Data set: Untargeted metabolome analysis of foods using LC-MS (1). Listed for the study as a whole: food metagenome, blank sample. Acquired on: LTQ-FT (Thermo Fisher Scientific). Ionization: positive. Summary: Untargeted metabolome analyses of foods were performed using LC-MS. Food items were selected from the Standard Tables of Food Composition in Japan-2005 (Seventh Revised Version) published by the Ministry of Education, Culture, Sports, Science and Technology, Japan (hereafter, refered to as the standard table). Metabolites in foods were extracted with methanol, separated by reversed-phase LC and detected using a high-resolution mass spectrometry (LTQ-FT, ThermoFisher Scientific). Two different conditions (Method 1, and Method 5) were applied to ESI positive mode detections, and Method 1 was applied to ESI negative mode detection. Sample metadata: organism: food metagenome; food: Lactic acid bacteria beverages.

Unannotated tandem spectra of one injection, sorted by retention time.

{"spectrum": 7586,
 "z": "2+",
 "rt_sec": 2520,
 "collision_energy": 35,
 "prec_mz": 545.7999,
 "msms": [[461.0253, 1.00], [676.4903, 0.03], [920.5583, 0.11], [921.5550, 0.04]]}

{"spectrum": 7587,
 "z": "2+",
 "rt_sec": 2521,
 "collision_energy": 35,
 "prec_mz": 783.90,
 "msms": [[530.9191, 0.13], [653.0278, 1.00], [906.4595, 0.03], [1008.5707, 0.03], [1060.5833, 0.26], [1061.7339, 0.09], [1304.6708, 0.05], [1323.6978, 0.12]]}

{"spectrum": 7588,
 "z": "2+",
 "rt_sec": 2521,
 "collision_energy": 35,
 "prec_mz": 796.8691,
 "msms": [[713.5471, 0.79], [769.8640, 0.40], [779.0451, 1.00], [880.3368, 0.89], [928.5641, 0.28], [933.7198, 0.32], [937.7629, 0.38], [1023.5789, 0.51], [1028.4692, 0.26], [1037.3964, 0.25]]}

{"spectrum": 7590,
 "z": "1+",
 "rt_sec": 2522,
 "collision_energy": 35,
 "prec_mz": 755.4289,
 "msms": [[454.3141, 0.06], [525.3990, 0.08], [585.4306, 0.71], [606.4658, 0.03], [607.4056, 0.04], [624.4140, 1.00], [737.4362, 0.09]]}

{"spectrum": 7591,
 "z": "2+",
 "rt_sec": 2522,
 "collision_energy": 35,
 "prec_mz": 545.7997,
 "msms": [[460.8610, 1.00], [461.5471, 0.06], [676.4422, 0.05], [920.5305, 0.12]]}

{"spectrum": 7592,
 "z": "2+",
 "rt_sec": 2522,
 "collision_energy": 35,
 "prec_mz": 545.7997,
 "msms": [[461.0115, 1.00], [920.5809, 0.08], [921.5477, 0.04]]}

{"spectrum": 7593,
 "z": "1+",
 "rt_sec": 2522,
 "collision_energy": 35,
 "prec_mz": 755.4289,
 "msms": [[454.2575, 0.05], [525.2756, 0.10], [526.3052, 0.08], [585.3680, 0.41], [586.4263, 0.56], [607.4171, 0.05], [624.4167, 0.66], [625.3718, 1.00], [737.7202, 0.06], [738.4694, 0.09]]}

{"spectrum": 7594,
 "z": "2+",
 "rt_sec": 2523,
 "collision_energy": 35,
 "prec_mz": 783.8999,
 "msms": [[244.3321, 0.05], [530.8866, 0.06], [643.9850, 0.05], [652.9582, 1.00], [734.5033, 0.06], [1060.5881, 0.41], [1061.5095, 0.11], [1123.6184, 0.04], [1304.7107, 0.08], [1323.6813, 0.15]]}

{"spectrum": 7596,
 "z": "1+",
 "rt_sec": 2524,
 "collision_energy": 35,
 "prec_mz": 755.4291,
 "msms": [[454.2402, 0.04], [525.3170, 0.11], [526.4315, 0.06], [585.3753, 0.63], [586.3982, 0.50], [607.4337, 0.05], [624.3918, 1.00], [625.4180, 0.93], [737.4465, 0.06], [738.4377, 0.09]]}

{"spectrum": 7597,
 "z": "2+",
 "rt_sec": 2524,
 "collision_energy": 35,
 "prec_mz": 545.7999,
 "msms": [[461.0145, 1.00], [462.0700, 0.03], [676.4243, 0.03], [920.5820, 0.09], [921.6078, 0.03]]}

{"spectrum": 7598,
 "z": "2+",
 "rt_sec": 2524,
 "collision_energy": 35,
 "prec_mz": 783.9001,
 "msms": [[530.9877, 0.06], [652.9615, 1.00], [734.4041, 0.03], [1060.5760, 0.33], [1061.7130, 0.11], [1304.6859, 0.09], [1323.6802, 0.15]]}

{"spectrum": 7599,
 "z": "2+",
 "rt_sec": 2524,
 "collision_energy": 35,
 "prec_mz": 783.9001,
 "msms": [[531.0024, 0.09], [643.8394, 0.08], [653.0602, 1.00], [654.1487, 0.06], [1060.6604, 0.30], [1061.6274, 0.20], [1062.6929, 0.05], [1304.7449, 0.06], [1323.6505, 0.16], [1324.7689, 0.10]]}

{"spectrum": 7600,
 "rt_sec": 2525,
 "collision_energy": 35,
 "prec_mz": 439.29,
 "msms": [[183.0489, 0.09], [188.1430, 0.20], [205.0507, 0.27], [210.9866, 0.35], [229.1500, 0.47], [326.1921, 1.00], [415.3252, 0.60], [416.3518, 0.12], [421.5104, 0.04], [430.0733, 0.13]]}

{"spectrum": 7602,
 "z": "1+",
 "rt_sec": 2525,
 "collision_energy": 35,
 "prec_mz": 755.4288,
 "msms": [[454.4352, 0.04], [525.2954, 0.10], [526.4094, 0.07], [585.3968, 0.60], [586.4308, 0.45], [607.4318, 0.05], [624.3905, 1.00], [625.4044, 0.73], [737.4178, 0.08], [738.4335, 0.12]]}

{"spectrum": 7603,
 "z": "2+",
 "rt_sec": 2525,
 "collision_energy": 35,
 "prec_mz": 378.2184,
 "msms": [[132.0320, 0.09], [171.0009, 0.08], [312.5703, 0.08], [360.1600, 0.17], [369.3516, 0.28], [396.2200, 0.11], [525.3287, 0.15], [585.4622, 0.29], [607.4825, 0.08], [624.3450, 1.00]]}

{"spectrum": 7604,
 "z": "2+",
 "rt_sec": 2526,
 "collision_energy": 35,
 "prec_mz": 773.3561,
 "msms": [[617.4658, 0.23], [700.4796, 0.29], [718.2921, 1.00], [745.1863, 0.22], [755.3329, 0.23], [810.4086, 0.23], [828.4810, 0.85], [862.6358, 0.25], [929.5541, 0.44], [1139.5892, 0.53]]}

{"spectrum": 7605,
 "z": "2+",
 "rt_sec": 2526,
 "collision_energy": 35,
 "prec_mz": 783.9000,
 "msms": [[531.1210, 0.08], [643.8469, 0.04], [653.1342, 1.00], [654.2489, 0.05], [1060.5560, 0.24], [1061.7136, 0.14], [1304.8212, 0.04], [1305.8042, 0.07], [1323.6964, 0.08], [1324.7114, 0.07]]}

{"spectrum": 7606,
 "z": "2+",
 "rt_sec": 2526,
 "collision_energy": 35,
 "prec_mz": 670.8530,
 "msms": [[463.1450, 0.14], [521.3691, 0.15], [570.8862, 0.10], [634.3942, 0.26], [707.4134, 0.15], [785.1911, 0.14], [878.4868, 1.00], [879.5056, 0.24], [1041.5669, 0.27], [1042.5952, 0.11]]}

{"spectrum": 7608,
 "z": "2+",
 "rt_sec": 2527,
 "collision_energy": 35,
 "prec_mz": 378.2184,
 "msms": [[131.9770, 0.09], [171.0008, 0.05], [312.7070, 0.06], [360.3043, 0.25], [369.3861, 0.25], [396.2234, 0.10], [525.3705, 0.14], [585.4315, 0.33], [607.3048, 0.10], [624.3617, 1.00]]}

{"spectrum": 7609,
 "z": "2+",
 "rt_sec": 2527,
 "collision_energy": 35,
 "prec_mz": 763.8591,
 "msms": [[718.4553, 0.96], [809.3618, 1.00], [842.4941, 0.31], [883.0207, 0.26], [888.2094, 0.33], [891.9542, 0.50], [892.5791, 0.30], [896.5136, 0.96], [929.4760, 0.38], [1139.6201, 0.59]]}

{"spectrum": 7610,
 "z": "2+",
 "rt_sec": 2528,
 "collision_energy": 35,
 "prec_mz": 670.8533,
 "msms": [[300.1934, 0.12], [435.3219, 0.07], [463.2194, 0.16], [521.4168, 0.25], [570.8964, 0.14], [634.4398, 0.23], [707.3818, 0.12], [878.5339, 1.00], [879.5051, 0.16], [1041.5544, 0.29]]}

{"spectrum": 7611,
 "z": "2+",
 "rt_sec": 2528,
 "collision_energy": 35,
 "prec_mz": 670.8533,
 "msms": [[300.1326, 0.14], [439.8971, 0.10], [463.2242, 0.21], [521.5154, 0.29], [634.5158, 0.28], [707.4319, 0.14], [878.5384, 1.00], [879.4749, 0.44], [1041.5740, 0.27], [1042.6360, 0.11]]}

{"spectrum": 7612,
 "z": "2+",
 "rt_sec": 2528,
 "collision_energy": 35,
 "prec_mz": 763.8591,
 "msms": [[598.3912, 0.29], [605.2640, 0.10], [707.0607, 0.09], [718.3502, 1.00], [719.4320, 0.12], [809.4228, 0.90], [810.5258, 0.18], [929.4453, 0.34], [1124.4642, 0.10], [1139.5212, 0.35]]}

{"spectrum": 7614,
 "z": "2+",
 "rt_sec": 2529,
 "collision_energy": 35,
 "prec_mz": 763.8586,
 "msms": [[598.3811, 0.15], [718.2916, 0.99], [809.5087, 1.00], [887.5185, 0.14], [892.1375, 0.43], [896.5017, 0.39], [922.7637, 0.11], [929.5552, 0.42], [1139.5500, 0.43], [1196.6312, 0.12]]}

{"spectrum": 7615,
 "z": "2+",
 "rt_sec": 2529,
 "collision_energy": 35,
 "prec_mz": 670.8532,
 "msms": [[300.2071, 0.08], [435.1959, 0.07], [463.1324, 0.16], [521.4017, 0.20], [570.7527, 0.08], [634.4271, 0.25], [707.4824, 0.15], [878.5097, 1.00], [879.5440, 0.11], [1041.5717, 0.23]]}

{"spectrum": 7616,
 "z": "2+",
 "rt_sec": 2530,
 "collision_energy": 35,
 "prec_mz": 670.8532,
 "msms": [[300.1203, 0.11], [463.1527, 0.18], [521.5696, 0.24], [570.9814, 0.14], [634.4101, 0.24], [707.3371, 0.13], [878.5268, 1.00], [879.5385, 0.35], [1041.6440, 0.22], [1042.5996, 0.09]]}

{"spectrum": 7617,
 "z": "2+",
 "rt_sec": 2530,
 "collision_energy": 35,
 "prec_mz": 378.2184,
 "msms": [[132.0127, 0.09], [170.9470, 0.06], [312.6323, 0.07], [360.2733, 0.21], [369.3334, 0.25], [396.2258, 0.12], [525.3115, 0.14], [585.4221, 0.33], [607.4101, 0.14], [624.3599, 1.00]]}

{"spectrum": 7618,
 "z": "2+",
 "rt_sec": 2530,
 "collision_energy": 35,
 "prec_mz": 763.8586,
 "msms": [[598.4254, 0.22], [718.3392, 1.00], [719.3906, 0.16], [809.4108, 0.91], [810.5177, 0.15], [922.5073, 0.14], [929.4083, 0.39], [1124.5741, 0.11], [1139.5663, 0.34], [1283.6143, 0.11]]}

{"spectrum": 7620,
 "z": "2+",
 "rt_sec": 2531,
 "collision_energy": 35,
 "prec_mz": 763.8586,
 "msms": [[598.5151, 0.26], [605.2735, 0.16], [718.4177, 1.00], [809.4312, 0.99], [891.8899, 0.16], [892.6109, 0.15], [896.5694, 0.55], [922.6252, 0.14], [929.4426, 0.44], [1139.5468, 0.33]]}

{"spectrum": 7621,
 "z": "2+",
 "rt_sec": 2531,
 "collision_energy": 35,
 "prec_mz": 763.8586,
 "msms": [[598.3986, 0.21], [605.3262, 0.12], [718.3690, 0.91], [809.4243, 1.00], [810.5208, 0.13], [922.5068, 0.12], [929.4433, 0.30], [1037.4238, 0.09], [1139.5132, 0.36], [1140.6016, 0.09]]}

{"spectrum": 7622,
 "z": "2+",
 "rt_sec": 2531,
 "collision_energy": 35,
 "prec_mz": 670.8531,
 "msms": [[300.1573, 0.12], [463.2201, 0.19], [521.6038, 0.26], [571.0208, 0.16], [634.4197, 0.24], [707.4106, 0.14], [878.5068, 1.00], [879.5408, 0.39], [1041.5852, 0.27], [1042.5568, 0.11]]}

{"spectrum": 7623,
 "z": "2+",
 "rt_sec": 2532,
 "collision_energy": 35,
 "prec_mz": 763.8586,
 "msms": [[598.3967, 0.29], [718.3611, 0.96], [719.4236, 0.43], [809.4140, 1.00], [810.4366, 0.42], [922.4976, 0.21], [929.4207, 0.27], [930.4378, 0.19], [1139.5288, 0.34], [1140.5627, 0.25]]}

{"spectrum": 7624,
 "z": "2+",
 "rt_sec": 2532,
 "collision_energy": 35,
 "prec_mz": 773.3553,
 "msms": [[617.4110, 0.25], [718.3333, 1.00], [728.2053, 0.19], [733.5519, 0.18], [757.0913, 0.29], [763.2374, 0.19], [827.4094, 0.23], [828.4940, 0.78], [908.7061, 0.30], [1139.5072, 0.44]]}

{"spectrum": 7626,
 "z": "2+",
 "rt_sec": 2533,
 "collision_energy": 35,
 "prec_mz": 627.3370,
 "msms": [[212.9520, 0.05], [331.2325, 0.11], [376.1202, 0.11], [513.2070, 0.03], [521.4828, 1.00], [592.2828, 0.04], [634.3130, 0.04], [878.5272, 0.95], [879.5186, 0.29], [1041.6663, 0.14]]}

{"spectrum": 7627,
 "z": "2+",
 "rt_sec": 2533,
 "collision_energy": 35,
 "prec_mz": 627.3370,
 "msms": [[213.0647, 0.06], [331.1525, 0.14], [376.1403, 0.14], [439.8268, 0.05], [521.4880, 1.00], [592.3632, 0.06], [878.5192, 0.86], [879.5057, 0.40], [1041.6328, 0.11], [1042.5894, 0.07]]}

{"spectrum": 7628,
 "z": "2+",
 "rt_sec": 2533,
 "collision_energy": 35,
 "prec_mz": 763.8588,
 "msms": [[598.4099, 0.24], [599.3588, 0.15], [718.3740, 1.00], [719.3885, 0.48], [809.4267, 0.82], [810.4816, 0.59], [929.4250, 0.31], [930.4304, 0.20], [1139.5392, 0.20], [1140.5532, 0.33]]}

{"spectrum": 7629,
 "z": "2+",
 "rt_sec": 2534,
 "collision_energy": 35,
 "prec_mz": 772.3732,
 "msms": [[711.0211, 1.00], [849.5562, 0.32], [862.2889, 0.47], [886.5873, 0.60], [898.4417, 0.43], [908.5683, 0.86], [914.1157, 0.45], [925.3309, 0.61], [931.1094, 0.31], [963.1032, 0.44]]}

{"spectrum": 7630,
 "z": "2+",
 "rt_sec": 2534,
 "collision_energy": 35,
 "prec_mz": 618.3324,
 "msms": [[212.9545, 0.05], [331.1408, 0.18], [376.2082, 0.11], [502.5224, 0.03], [512.4559, 1.00], [860.5367, 0.97], [861.5327, 0.22], [1023.5439, 0.26], [1024.4991, 0.08]]}

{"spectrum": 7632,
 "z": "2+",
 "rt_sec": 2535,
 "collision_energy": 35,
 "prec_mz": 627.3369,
 "msms": [[213.1207, 0.04], [331.1238, 0.13], [376.2407, 0.12], [439.9097, 0.10], [521.4452, 1.00], [592.3659, 0.07], [634.4953, 0.04], [878.5122, 0.92], [879.5305, 0.17], [1041.5972, 0.13]]}

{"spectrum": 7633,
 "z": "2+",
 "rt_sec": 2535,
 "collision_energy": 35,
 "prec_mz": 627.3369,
 "msms": [[213.0715, 0.05], [331.1132, 0.12], [376.1584, 0.12], [440.0143, 0.10], [521.5176, 1.00], [592.3201, 0.06], [878.5066, 0.88], [879.6002, 0.29], [1041.5447, 0.13], [1042.6304, 0.05]]}

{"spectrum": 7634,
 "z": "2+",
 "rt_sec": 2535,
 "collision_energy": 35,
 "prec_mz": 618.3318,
 "msms": [[213.1166, 0.05], [331.2206, 0.09], [376.0925, 0.15], [462.3326, 0.06], [512.4973, 1.00], [592.4118, 0.04], [860.4732, 0.96], [861.5815, 0.24], [1023.5844, 0.28], [1024.6234, 0.11]]}

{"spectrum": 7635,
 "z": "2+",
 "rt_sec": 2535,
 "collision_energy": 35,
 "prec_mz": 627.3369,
 "msms": [[331.1122, 0.15], [376.1334, 0.11], [439.9496, 0.09], [521.5117, 1.00], [522.4604, 0.11], [878.5159, 0.87], [879.5176, 0.43], [880.5897, 0.09], [1041.5096, 0.08], [1042.6117, 0.08]]}

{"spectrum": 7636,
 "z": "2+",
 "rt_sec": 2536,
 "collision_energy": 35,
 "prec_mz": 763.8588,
 "msms": [[598.3915, 0.32], [599.3734, 0.25], [718.3058, 1.00], [719.3465, 0.84], [809.3868, 0.87], [810.4399, 0.81], [929.4636, 0.29], [930.4954, 0.33], [1139.6604, 0.30], [1140.5669, 0.46]]}

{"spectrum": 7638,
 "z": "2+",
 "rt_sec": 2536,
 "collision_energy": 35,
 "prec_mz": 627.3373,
 "msms": [[213.0522, 0.05], [331.1396, 0.13], [376.2233, 0.13], [439.8118, 0.11], [502.3661, 0.04], [521.4473, 0.99], [592.3412, 0.07], [878.5327, 1.00], [879.5174, 0.20], [1041.6013, 0.13]]}

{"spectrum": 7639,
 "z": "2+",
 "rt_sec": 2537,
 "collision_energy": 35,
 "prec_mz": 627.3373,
 "msms": [[213.0986, 0.05], [331.1114, 0.13], [376.1530, 0.12], [439.9548, 0.09], [521.5081, 1.00], [592.3531, 0.07], [878.5269, 0.92], [879.5435, 0.32], [1041.6007, 0.11], [1042.6429, 0.06]]}

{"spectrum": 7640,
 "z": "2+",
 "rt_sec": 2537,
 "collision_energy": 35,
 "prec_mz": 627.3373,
 "msms": [[213.0511, 0.07], [331.1264, 0.18], [376.1684, 0.16], [440.0352, 0.10], [521.5470, 1.00], [522.4039, 0.13], [878.5152, 0.97], [879.5202, 0.44], [880.5826, 0.12], [1041.5526, 0.11]]}

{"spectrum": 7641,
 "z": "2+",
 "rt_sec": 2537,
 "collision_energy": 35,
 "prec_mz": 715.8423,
 "msms": [[502.3262, 1.00], [605.3124, 0.27], [642.3593, 0.25], [695.3464, 0.34], [697.8182, 0.20], [700.4186, 0.38], [826.5226, 0.28], [929.4932, 0.92], [1139.5127, 0.76], [1196.4932, 0.21]]}

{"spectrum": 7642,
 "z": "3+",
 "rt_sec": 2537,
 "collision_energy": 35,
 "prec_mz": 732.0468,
 "msms": [[530.5228, 0.11], [652.5701, 0.16], [710.3683, 0.12], [711.3589, 0.11], [967.0244, 0.08], [967.7197, 0.08], [976.2017, 1.00], [1223.7887, 0.17], [1975.8302, 0.14], [1981.6879, 0.10]]}

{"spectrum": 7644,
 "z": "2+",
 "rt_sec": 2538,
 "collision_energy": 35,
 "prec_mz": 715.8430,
 "msms": [[502.3566, 0.92], [534.3226, 0.19], [605.3671, 0.25], [642.2966, 0.24], [695.3074, 0.40], [697.7992, 0.23], [700.3550, 0.61], [826.5074, 0.19], [929.4438, 0.82], [1139.5544, 1.00]]}

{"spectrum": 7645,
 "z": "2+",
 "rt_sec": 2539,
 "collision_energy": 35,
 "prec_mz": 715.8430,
 "msms": [[502.3618, 1.00], [605.3033, 0.26], [642.3676, 0.30], [695.4088, 0.35], [700.3016, 0.42], [706.8328, 0.23], [826.5886, 0.27], [929.4361, 0.76], [1139.5747, 0.90], [1140.6479, 0.23]]}

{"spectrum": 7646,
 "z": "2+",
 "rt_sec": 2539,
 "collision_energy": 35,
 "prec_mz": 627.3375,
 "msms": [[331.1538, 0.16], [376.1564, 0.13], [440.0318, 0.11], [521.5706, 1.00], [522.4541, 0.08], [592.3445, 0.07], [878.5377, 0.92], [879.5100, 0.44], [880.6314, 0.10], [1041.5573, 0.09]]}

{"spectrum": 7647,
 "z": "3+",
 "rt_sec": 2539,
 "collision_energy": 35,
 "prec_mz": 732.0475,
 "msms": [[530.3751, 0.19], [652.4489, 0.11], [967.2781, 0.23], [976.0939, 1.00], [976.7391, 0.39], [1059.6044, 0.10], [1223.8768, 0.10], [1946.7931, 0.17], [1975.5226, 0.94], [1996.4777, 0.21]]}

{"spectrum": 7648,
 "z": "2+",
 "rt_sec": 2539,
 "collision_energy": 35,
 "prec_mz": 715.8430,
 "msms": [[502.3469, 1.00], [503.4042, 0.25], [642.5858, 0.28], [695.3769, 0.20], [700.3455, 0.43], [707.1165, 0.32], [929.4556, 0.60], [930.5420, 0.31], [1139.5739, 0.60], [1140.6016, 0.43]]}

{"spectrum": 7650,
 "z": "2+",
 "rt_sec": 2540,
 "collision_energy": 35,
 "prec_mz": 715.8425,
 "msms": [[502.2910, 0.84], [534.2553, 0.24], [605.3345, 0.24], [695.4194, 0.31], [697.8383, 0.20], [700.4435, 0.38], [826.4445, 0.21], [929.4534, 0.75], [1139.5615, 1.00], [1196.6342, 0.17]]}

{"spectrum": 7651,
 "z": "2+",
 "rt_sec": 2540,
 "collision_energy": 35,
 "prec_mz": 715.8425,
 "msms": [[502.3510, 1.00], [534.3168, 0.24], [605.2792, 0.24], [642.3087, 0.21], [695.3582, 0.35], [698.0861, 0.20], [700.3172, 0.37], [826.4293, 0.24], [929.4412, 0.83], [1139.5427, 0.82]]}

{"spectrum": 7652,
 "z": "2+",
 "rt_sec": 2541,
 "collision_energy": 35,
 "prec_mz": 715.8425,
 "msms": [[502.3213, 1.00], [534.3702, 0.27], [642.5313, 0.33], [695.4120, 0.34], [700.2950, 0.43], [707.0408, 0.43], [929.4573, 0.63], [930.4177, 0.39], [1139.5503, 0.66], [1140.5614, 0.41]]}

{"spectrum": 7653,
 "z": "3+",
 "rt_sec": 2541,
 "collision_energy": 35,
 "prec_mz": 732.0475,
 "msms": [[530.5264, 0.09], [652.5063, 0.15], [710.3964, 0.13], [967.3482, 0.26], [976.2346, 1.00], [1902.2590, 0.28], [1971.9933, 0.23], [1980.1173, 0.10], [1986.2748, 0.21], [1991.5470, 0.19]]}

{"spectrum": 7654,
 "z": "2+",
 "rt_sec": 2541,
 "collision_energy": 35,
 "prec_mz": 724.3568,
 "msms": [[659.2790, 0.15], [705.7991, 0.17], [714.7287, 0.14], [773.3307, 0.13], [809.1199, 0.17], [815.7556, 0.13], [847.0751, 0.25], [851.6863, 1.00], [864.8313, 0.13], [868.1360, 0.46]]}

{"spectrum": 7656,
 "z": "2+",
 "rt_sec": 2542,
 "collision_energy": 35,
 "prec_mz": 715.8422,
 "msms": [[502.4105, 1.00], [534.2515, 0.29], [605.3478, 0.27], [642.4061, 0.26], [695.4044, 0.36], [700.3974, 0.48], [707.0733, 0.22], [929.4621, 0.85], [1139.5416, 0.91], [1196.6399, 0.23]]}

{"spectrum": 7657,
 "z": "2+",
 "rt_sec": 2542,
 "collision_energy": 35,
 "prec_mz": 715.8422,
 "msms": [[502.3334, 1.00], [503.3387, 0.20], [534.2415, 0.21], [695.3647, 0.29], [700.3538, 0.37], [707.0591, 0.32], [929.4463, 0.55], [930.5585, 0.31], [1139.5845, 0.52], [1140.5640, 0.38]]}
